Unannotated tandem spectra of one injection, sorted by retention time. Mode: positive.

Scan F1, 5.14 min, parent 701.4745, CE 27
m/z: 148.8325; 148.8426; 148.8528; 148.8626; 148.8731; 184.0721; 298.1223; 335.2162; 659.2845; 660.2862
rel. int.: 5; 12; 7; 6; 6; 8; 5; 5; 7; 100

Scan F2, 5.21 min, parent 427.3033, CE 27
m/z: 324.3238; 427.3001
rel. int.: 1; 100

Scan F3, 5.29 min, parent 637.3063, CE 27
m/z: 306.8507; 337.0219; 393.0833; 469.1156; 525.1766; 581.2393; 582.1166; 616.8977; 637.3001
rel. int.: 6; 5; 12; 6; 49; 100; 2; 2; 17

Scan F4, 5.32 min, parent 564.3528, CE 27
m/z: 434.2863; 546.3385; 564.3486
rel. int.: 1; 2; 100

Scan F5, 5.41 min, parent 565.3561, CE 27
m/z: 89.0593; 226.9245; 365.2672; 394.7237; 401.2277; 435.2816; 477.3193; 521.4560; 547.3382; 565.3496
rel. int.: 1; 1; 1; 1; 1; 2; 1; 1; 2; 100

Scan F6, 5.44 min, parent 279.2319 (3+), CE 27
m/z: 80.9474; 81.0694; 95.0850; 109.1007; 123.1163; 137.1318; 147.1162; 149.0223; 173.5035; 279.2297
rel. int.: 22; 13; 19; 11; 8; 8; 9; 100; 8; 27

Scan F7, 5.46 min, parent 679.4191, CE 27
m/z: 86.0659; 112.1025; 184.0718; 277.8830; 365.3235; 379.1778; 446.9770; 679.4135
rel. int.: 1; 1; 3; 1; 1; 1; 1; 100

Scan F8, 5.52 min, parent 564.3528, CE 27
m/z: 173.4991; 434.2856; 546.3388; 564.3484
rel. int.: 2; 2; 2; 100

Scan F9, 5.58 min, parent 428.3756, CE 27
m/z: 85.0280; 200.1997; 218.2101; 255.2302; 428.3723
rel. int.: 8; 100; 4; 82; 13

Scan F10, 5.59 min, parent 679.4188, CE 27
m/z: 129.0647; 142.8335; 184.0721; 324.8792; 399.8597; 406.0734; 409.4785; 679.4138
rel. int.: 3; 2; 9; 2; 2; 2; 2; 100

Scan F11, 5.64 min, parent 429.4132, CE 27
m/z: 85.0280; 86.0313; 88.0753; 200.1996; 201.2030; 218.2100; 219.2137; 255.2301; 256.2335; 429.4101
rel. int.: 4; 1; 1; 29; 24; 1; 1; 17; 27; 100

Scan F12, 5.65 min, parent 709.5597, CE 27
m/z: 353.2378; 353.2637; 353.2888; 379.2792
rel. int.: 3; 100; 3; 84

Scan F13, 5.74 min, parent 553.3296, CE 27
m/z: 79.8694; 151.1602; 164.9194; 184.0721; 204.1355; 222.8779; 407.4837; 493.3024; 553.3250
rel. int.: 20; 18; 37; 26; 21; 34; 21; 27; 100

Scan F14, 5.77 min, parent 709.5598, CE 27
m/z: 111.9569; 184.0716; 192.1022; 353.2636; 379.2792; 407.2645; 407.3894; 407.4208; 598.2755
rel. int.: 3; 4; 3; 100; 93; 3; 3; 2; 3

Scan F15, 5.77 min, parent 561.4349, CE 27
m/z: 87.9946; 109.1003; 220.9329; 288.9200; 406.1690; 406.2155; 406.2479; 479.3378; 492.2079; 501.3201
rel. int.: 28; 29; 32; 39; 33; 37; 40; 33; 32; 100

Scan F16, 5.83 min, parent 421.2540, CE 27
m/z: 90.9762; 301.2098; 353.2637
rel. int.: 44; 3; 100

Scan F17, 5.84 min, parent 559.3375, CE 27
m/z: 104.9917; 459.3196; 477.3309; 481.3010; 499.3126; 559.3348
rel. int.: 7; 3; 32; 8; 100; 4

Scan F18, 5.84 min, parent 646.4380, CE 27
m/z: 191.1030; 195.0981; 221.1132; 222.1167; 263.1236; 264.1271; 333.2012; 334.2051; 335.2160; 336.2205
rel. int.: 23; 15; 44; 20; 100; 49; 16; 17; 9; 9

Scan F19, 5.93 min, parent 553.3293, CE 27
m/z: 79.0203; 80.0885; 146.8784; 493.3641; 509.2754; 553.3298
rel. int.: 38; 37; 44; 67; 79; 100

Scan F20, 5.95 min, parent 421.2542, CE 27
m/z: 80.9473; 90.9762; 216.9212; 301.2082; 353.2385; 353.2637
rel. int.: 3; 46; 3; 4; 2; 100

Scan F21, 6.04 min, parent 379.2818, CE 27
m/z: 95.0848; 109.1003; 133.1000; 153.0899; 159.1159; 161.1311; 189.1618; 311.2164; 337.2024; 379.2791
rel. int.: 3; 2; 5; 3; 2; 2; 2; 2; 3; 100

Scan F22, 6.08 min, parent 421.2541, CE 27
m/z: 80.9475; 90.9762; 137.0173; 158.9628; 216.9209; 226.9493; 353.2383; 353.2636; 353.2886; 375.2470
rel. int.: 7; 46; 2; 4; 4; 2; 3; 100; 3; 3

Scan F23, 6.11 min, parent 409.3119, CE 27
m/z: 81.0181; 94.0259; 150.0878; 178.1190; 221.1734; 222.1766; 250.1760; 251.1793; 266.1703; 267.1745
rel. int.: 83; 36; 15; 16; 21; 21; 69; 100; 22; 29

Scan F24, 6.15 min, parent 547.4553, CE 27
m/z: 104.1063; 133.1003; 146.9806; 148.8333; 148.8446; 148.8554; 148.8639; 216.9207; 488.2798; 512.3371
rel. int.: 94; 56; 55; 60; 100; 73; 42; 43; 97; 39

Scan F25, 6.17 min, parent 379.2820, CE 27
m/z: 95.0850; 109.1005; 133.1003; 153.0905; 243.0799; 319.1906; 340.3214; 379.2793
rel. int.: 7; 6; 6; 5; 5; 5; 4; 100

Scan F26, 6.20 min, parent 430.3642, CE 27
m/z: 90.9763; 141.1140; 158.9631; 226.9502; 285.8039; 311.2930; 322.3176; 339.3432; 406.0631; 406.1267
rel. int.: 59; 10; 100; 63; 10; 15; 9; 23; 12; 10

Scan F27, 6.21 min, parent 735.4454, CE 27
m/z: 162.9840; 221.8751; 379.2790; 410.0071; 456.1648; 499.9011; 523.7626; 654.4722; 676.2911; 735.4390
rel. int.: 2; 3; 5; 4; 2; 3; 3; 2; 2; 100

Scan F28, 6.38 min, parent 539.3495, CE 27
m/z: 104.1063; 184.0718; 409.2824; 465.2735; 521.3356; 539.3453
rel. int.: 1; 1; 1; 1; 2; 100

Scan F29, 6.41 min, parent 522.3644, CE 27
m/z: 104.1065; 184.0721; 461.3358; 462.3392; 522.3597
rel. int.: 3; 40; 7; 100; 29

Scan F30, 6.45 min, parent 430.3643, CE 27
m/z: 90.9762; 120.0801; 158.9631; 166.0851; 216.1222; 226.9497; 311.2934; 339.3424; 370.3292; 408.0178
rel. int.: 63; 70; 100; 98; 7; 55; 10; 19; 35; 8

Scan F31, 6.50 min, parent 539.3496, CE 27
m/z: 184.0720; 409.2828; 521.3344; 539.3453
rel. int.: 1; 2; 2; 100

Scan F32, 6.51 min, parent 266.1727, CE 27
m/z: 91.1960; 173.4984; 185.1387; 238.6225; 238.7093; 266.1710
rel. int.: 11; 100; 11; 12; 13; 54

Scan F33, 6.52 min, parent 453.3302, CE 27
m/z: 89.0590; 133.0848; 210.0120; 239.1472; 240.1500; 252.1707; 381.2948; 408.9030; 435.3301; 453.3266
rel. int.: 2; 3; 1; 2; 2; 1; 2; 2; 1; 100

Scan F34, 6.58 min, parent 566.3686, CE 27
m/z: 148.8439; 226.9497; 436.3023; 548.3542; 566.3640
rel. int.: 1; 3; 1; 1; 100

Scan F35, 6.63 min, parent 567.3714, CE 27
m/z: 90.9762; 158.9631; 178.9069; 220.2447; 226.9500; 337.8061; 406.4819; 437.2971; 549.3521
rel. int.: 15; 32; 7; 7; 100; 7; 6; 11; 18

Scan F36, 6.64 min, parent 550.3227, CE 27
m/z: 90.9759; 202.0831; 220.9322; 288.9202; 338.4014; 414.2925; 419.4406; 437.2601; 482.3223; 550.3184
rel. int.: 2; 3; 2; 4; 2; 2; 2; 2; 2; 100

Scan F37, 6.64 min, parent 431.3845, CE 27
m/z: 90.9762; 120.0799; 148.8294; 148.8386; 148.8492; 148.8605; 158.9630; 166.0851; 226.9500; 341.3020
rel. int.: 62; 7; 5; 8; 7; 8; 100; 8; 61; 5

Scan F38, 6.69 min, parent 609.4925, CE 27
m/z: 81.0693; 95.0849; 165.1262; 277.2154; 279.2300; 310.2806; 388.3281; 460.3474; 556.4384; 574.4532
rel. int.: 54; 52; 54; 83; 53; 67; 100; 57; 84; 73

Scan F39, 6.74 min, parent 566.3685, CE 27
m/z: 158.9627; 226.9500; 436.3046; 548.3538; 566.3640
rel. int.: 1; 6; 1; 1; 100

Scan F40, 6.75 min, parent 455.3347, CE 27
m/z: 455.2564; 455.3312; 455.3909; 455.4066
rel. int.: 1; 100; 1; 1

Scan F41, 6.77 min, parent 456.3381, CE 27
m/z: 85.0280; 144.1011; 295.2977; 397.3286; 456.3359
rel. int.: 100; 4; 4; 24; 76

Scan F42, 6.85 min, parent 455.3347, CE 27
m/z: 455.2563; 455.2713; 455.3315; 455.3915; 455.4066
rel. int.: 1; 1; 100; 1; 1

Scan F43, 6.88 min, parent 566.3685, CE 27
m/z: 85.0508; 90.9760; 158.9631; 203.9712; 226.9499; 280.2207; 407.2943; 486.0708; 548.3547; 566.3641
rel. int.: 1; 2; 2; 1; 12; 1; 1; 1; 2; 100

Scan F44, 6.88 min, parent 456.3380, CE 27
m/z: 85.0280; 97.1007; 144.1011; 227.1991; 256.2618; 274.2724; 295.2980; 397.3287; 456.3357
rel. int.: 36; 1; 1; 24; 31; 1; 2; 9; 100

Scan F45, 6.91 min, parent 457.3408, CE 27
m/z: 85.0280; 86.0313; 227.1990; 228.2024; 229.2344; 256.2347; 256.2617; 257.2652; 398.3320; 457.3385
rel. int.: 59; 10; 35; 32; 5; 5; 33; 45; 14; 100

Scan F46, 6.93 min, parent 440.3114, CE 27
m/z: 83.0849; 111.0798; 149.1312; 241.1534; 258.2957; 328.3213; 340.3193; 386.9503; 399.2465; 440.3081
rel. int.: 1; 1; 1; 1; 1; 1; 1; 1; 1; 100

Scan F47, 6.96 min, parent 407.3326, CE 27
m/z: 95.0849; 109.1005; 123.1163; 129.0649; 130.0489; 215.1774; 339.1514; 360.3223; 361.3246; 407.3303
rel. int.: 4; 3; 2; 3; 3; 2; 3; 5; 100; 60

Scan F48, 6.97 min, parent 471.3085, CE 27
m/z: 89.0592; 115.1238; 188.1268; 189.1299; 207.1003; 239.8843; 247.1314; 267.0947; 406.7508; 471.3025
rel. int.: 23; 23; 59; 30; 100; 19; 24; 21; 18; 97

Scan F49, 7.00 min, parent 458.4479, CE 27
m/z: 85.0280; 228.2027; 228.2307; 229.2342; 230.2372; 255.2302; 256.2336; 257.2365; 402.2247; 458.4443
rel. int.: 2; 2; 10; 17; 8; 6; 15; 10; 7; 100

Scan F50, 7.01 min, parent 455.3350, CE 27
m/z: 455.2565; 455.2715; 455.3313; 455.3914; 455.4064
rel. int.: 1; 1; 100; 1; 1

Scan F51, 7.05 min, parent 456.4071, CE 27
m/z: 85.0280; 227.1992; 228.2307; 246.2412; 255.2302; 256.2618; 456.4068
rel. int.: 7; 8; 100; 4; 82; 10; 15

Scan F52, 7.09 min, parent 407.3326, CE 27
m/z: 95.0846; 109.1006; 121.1002; 123.1159; 147.1155; 149.1315; 161.1313; 360.3213; 361.3245; 407.3304
rel. int.: 4; 3; 3; 3; 3; 3; 3; 4; 100; 66

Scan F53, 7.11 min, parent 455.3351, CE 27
m/z: 455.2562; 455.3313; 455.3910; 455.4060
rel. int.: 1; 100; 1; 1

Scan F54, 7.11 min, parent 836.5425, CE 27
m/z: 86.0960; 146.9804; 184.0723; 653.4705; 777.4625; 836.5405
rel. int.: 7; 3; 18; 100; 25; 7

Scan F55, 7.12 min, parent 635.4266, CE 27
m/z: 217.0796; 226.9497; 339.1885; 341.2044; 355.1834; 357.1994; 463.3149; 563.5944; 617.4114; 635.4210
rel. int.: 3; 6; 10; 12; 2; 7; 3; 2; 10; 100

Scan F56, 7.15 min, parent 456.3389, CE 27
m/z: 85.0281; 102.0909; 200.1997; 218.2101; 227.1992; 228.2308; 255.2303; 256.2620; 283.2614; 456.3407
rel. int.: 5; 3; 100; 4; 4; 66; 55; 5; 81; 9

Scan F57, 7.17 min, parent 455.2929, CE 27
m/z: 455.2563; 455.3312
rel. int.: 1; 100

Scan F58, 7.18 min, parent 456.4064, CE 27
m/z: 200.1998; 218.2103; 228.2309; 255.2304; 283.2616
rel. int.: 100; 4; 24; 20; 84

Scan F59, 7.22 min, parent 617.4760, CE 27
m/z: 148.8156; 148.8253; 148.8357; 148.8447; 319.2226; 321.2372; 337.2320; 549.3149; 599.4599; 617.4708
rel. int.: 1; 1; 1; 3; 4; 3; 5; 5; 5; 100

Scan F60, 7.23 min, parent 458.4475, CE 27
m/z: 200.1996; 201.2031; 202.2061; 228.2308; 229.2341; 256.2337; 283.2612; 284.2646; 285.2676; 458.4445
rel. int.: 14; 16; 6; 1; 2; 1; 5; 14; 14; 100

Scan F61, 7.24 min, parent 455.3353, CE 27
m/z: 173.4995; 455.3311
rel. int.: 1; 100

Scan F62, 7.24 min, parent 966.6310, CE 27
m/z: 203.1052; 259.1674; 550.3179
rel. int.: 5; 100; 2

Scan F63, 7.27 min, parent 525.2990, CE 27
m/z: 142.9377
rel. int.: 100

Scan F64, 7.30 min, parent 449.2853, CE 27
m/z: 90.9762; 329.2404; 381.2948
rel. int.: 37; 3; 100

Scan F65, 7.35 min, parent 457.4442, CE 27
m/z: 200.1996; 201.2030; 218.2099; 228.2307; 229.2342; 255.2301; 256.2336; 283.2612; 284.2646; 457.4414
rel. int.: 22; 17; 1; 1; 1; 1; 1; 12; 20; 100

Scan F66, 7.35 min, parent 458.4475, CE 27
m/z: 200.1995; 201.2030; 202.2060; 229.2342; 230.2374; 256.2339; 283.2611; 284.2645; 285.2675; 458.4443
rel. int.: 14; 17; 6; 1; 1; 1; 5; 14; 13; 100

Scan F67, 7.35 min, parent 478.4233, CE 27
m/z: 200.1995; 228.2305; 337.2716; 478.4198
rel. int.: 61; 5; 3; 100

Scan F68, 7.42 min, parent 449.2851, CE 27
m/z: 90.9762; 329.2408; 381.2947
rel. int.: 40; 3; 100

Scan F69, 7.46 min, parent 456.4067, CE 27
m/z: 85.0280; 200.1996; 218.2100; 228.2307; 255.2301; 283.2612
rel. int.: 2; 100; 4; 13; 12; 82

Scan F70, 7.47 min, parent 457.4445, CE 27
m/z: 200.1996; 201.2030; 218.2100; 228.2307; 229.2342; 255.2303; 256.2336; 283.2612; 284.2646; 457.4413
rel. int.: 21; 15; 1; 2; 2; 2; 2; 11; 19; 100

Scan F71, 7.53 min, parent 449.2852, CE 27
m/z: 90.9762; 329.2403; 381.2947
rel. int.: 35; 3; 100

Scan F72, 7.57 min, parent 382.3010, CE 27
m/z: 81.0692; 83.0132; 95.0851; 116.0698; 150.0933; 188.8778; 189.9536; 358.1379; 382.2983
rel. int.: 5; 5; 6; 16; 4; 4; 5; 5; 100

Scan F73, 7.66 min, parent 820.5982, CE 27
m/z: 86.0960; 184.0721; 185.0755; 186.0761; 637.4752; 761.4651; 820.6021
rel. int.: 6; 100; 22; 8; 29; 5; 5

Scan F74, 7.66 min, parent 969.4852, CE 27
m/z: 198.9729; 278.9385; 296.9492; 337.2709; 406.2838; 461.1985; 479.2123; 615.2015; 633.2135; 969.4828
rel. int.: 16; 63; 36; 100; 7; 11; 9; 31; 75; 13

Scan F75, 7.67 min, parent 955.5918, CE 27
m/z: 164.9195; 319.1120; 379.2735; 406.4313; 406.4610; 520.3536; 530.4075; 617.9261; 627.4595; 955.5834
rel. int.: 3; 2; 2; 3; 2; 2; 2; 2; 2; 100

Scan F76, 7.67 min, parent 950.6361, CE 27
m/z: 203.1053; 259.1674; 274.9671; 469.2193; 525.2831
rel. int.: 3; 100; 3; 2; 2

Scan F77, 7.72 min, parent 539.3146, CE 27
m/z: 142.9376
rel. int.: 100

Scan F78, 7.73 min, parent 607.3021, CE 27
m/z: 142.9376; 164.9194; 539.3102
rel. int.: 14; 100; 2

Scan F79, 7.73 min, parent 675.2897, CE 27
m/z: 142.9376; 164.9194; 232.9062; 261.1437; 551.3056
rel. int.: 16; 100; 79; 5; 5

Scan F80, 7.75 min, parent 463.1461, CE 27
m/z: 91.0569; 149.0439; 150.0431; 167.0544; 341.0151; 342.0155; 343.9950; 359.0259; 360.0263; 430.0859
rel. int.: 12; 9; 3; 9; 7; 18; 3; 38; 100; 23

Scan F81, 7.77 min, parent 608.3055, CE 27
m/z: 81.0693; 95.0850; 142.9377; 164.9194; 195.1368; 275.1987; 277.2145; 279.2301; 338.3391; 540.3156
rel. int.: 4; 4; 15; 100; 3; 7; 6; 9; 3; 3

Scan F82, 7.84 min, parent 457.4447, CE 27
m/z: 85.0278; 200.1995; 201.2031; 228.2306; 229.2343; 255.2303; 256.2332; 283.2612; 284.2643; 457.4413
rel. int.: 1; 18; 13; 3; 3; 2; 2; 9; 17; 100

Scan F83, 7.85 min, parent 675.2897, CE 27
m/z: 142.9376; 164.9194; 232.9063; 539.3107; 551.3033
rel. int.: 20; 100; 78; 2; 3

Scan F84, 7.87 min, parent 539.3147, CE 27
m/z: 142.9377
rel. int.: 100

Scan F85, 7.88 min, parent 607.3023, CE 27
m/z: 142.9376; 164.9194
rel. int.: 14; 100

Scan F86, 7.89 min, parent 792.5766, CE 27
m/z: 86.0960; 184.0721; 792.5701
rel. int.: 2; 100; 5

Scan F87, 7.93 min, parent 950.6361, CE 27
m/z: 203.1052; 259.1673
rel. int.: 5; 100

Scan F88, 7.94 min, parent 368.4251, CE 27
m/z: 173.4995; 368.4223
rel. int.: 2; 100

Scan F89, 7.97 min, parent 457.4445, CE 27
m/z: 200.1994; 201.2030; 228.2300; 229.2344; 255.2293; 256.2335; 283.2610; 283.2770; 284.2644; 457.4412
rel. int.: 20; 15; 3; 1; 2; 3; 12; 2; 18; 100

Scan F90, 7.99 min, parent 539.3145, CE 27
m/z: 142.9377; 173.5011
rel. int.: 100; 2

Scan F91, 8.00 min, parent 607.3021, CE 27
m/z: 142.9377; 164.9194
rel. int.: 17; 100

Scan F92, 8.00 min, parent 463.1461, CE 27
m/z: 91.0570; 149.0440; 150.0435; 167.0545; 225.0418; 341.0155; 342.0159; 359.0260; 360.0263; 430.0864
rel. int.: 11; 10; 3; 10; 3; 6; 19; 39; 100; 26

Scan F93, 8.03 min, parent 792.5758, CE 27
m/z: 86.0960; 184.0721; 792.5693
rel. int.: 3; 100; 6

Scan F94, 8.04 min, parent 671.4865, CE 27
m/z: 148.8224; 148.8410; 148.8522; 184.0720; 274.2271; 319.2205; 335.2168; 337.2325; 393.2585; 671.4814
rel. int.: 2; 4; 3; 17; 2; 2; 4; 11; 4; 100

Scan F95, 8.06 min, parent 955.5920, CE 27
m/z: 197.1039; 407.0053; 479.4197; 570.4691; 581.4202; 614.2396; 633.8285; 703.4158; 825.9224; 955.5850
rel. int.: 3; 4; 3; 3; 3; 3; 3; 4; 3; 100

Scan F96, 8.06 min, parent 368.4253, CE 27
m/z: 368.4224
rel. int.: 100

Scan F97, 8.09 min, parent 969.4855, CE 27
m/z: 278.9387; 280.1630; 296.9497; 337.2717; 407.1453; 407.1764; 461.2011; 553.2472; 615.2031; 633.2139
rel. int.: 61; 13; 41; 100; 14; 14; 31; 19; 41; 90

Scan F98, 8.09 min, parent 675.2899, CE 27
m/z: 142.9378; 164.9194; 184.0722; 232.9063; 406.8710; 539.3116; 551.3060
rel. int.: 21; 100; 7; 83; 2; 3; 2

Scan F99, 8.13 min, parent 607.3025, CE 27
m/z: 142.9377; 164.9195; 539.3112
rel. int.: 14; 100; 2

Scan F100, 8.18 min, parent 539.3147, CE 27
m/z: 142.9376
rel. int.: 100

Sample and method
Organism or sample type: Helicoverpa armigera
MS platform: Thermo Fusion Tribrid Orbitrap
Study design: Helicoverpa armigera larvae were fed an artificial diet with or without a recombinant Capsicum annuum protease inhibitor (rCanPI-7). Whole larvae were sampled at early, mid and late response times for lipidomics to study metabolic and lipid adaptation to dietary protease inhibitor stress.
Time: early response (0.5-6 h)
Medium: artificial diet
Method: positive mode
Material: whole larvae
Treatment: artificial diet with rCanPI-7 protease inhibitor
Dataset: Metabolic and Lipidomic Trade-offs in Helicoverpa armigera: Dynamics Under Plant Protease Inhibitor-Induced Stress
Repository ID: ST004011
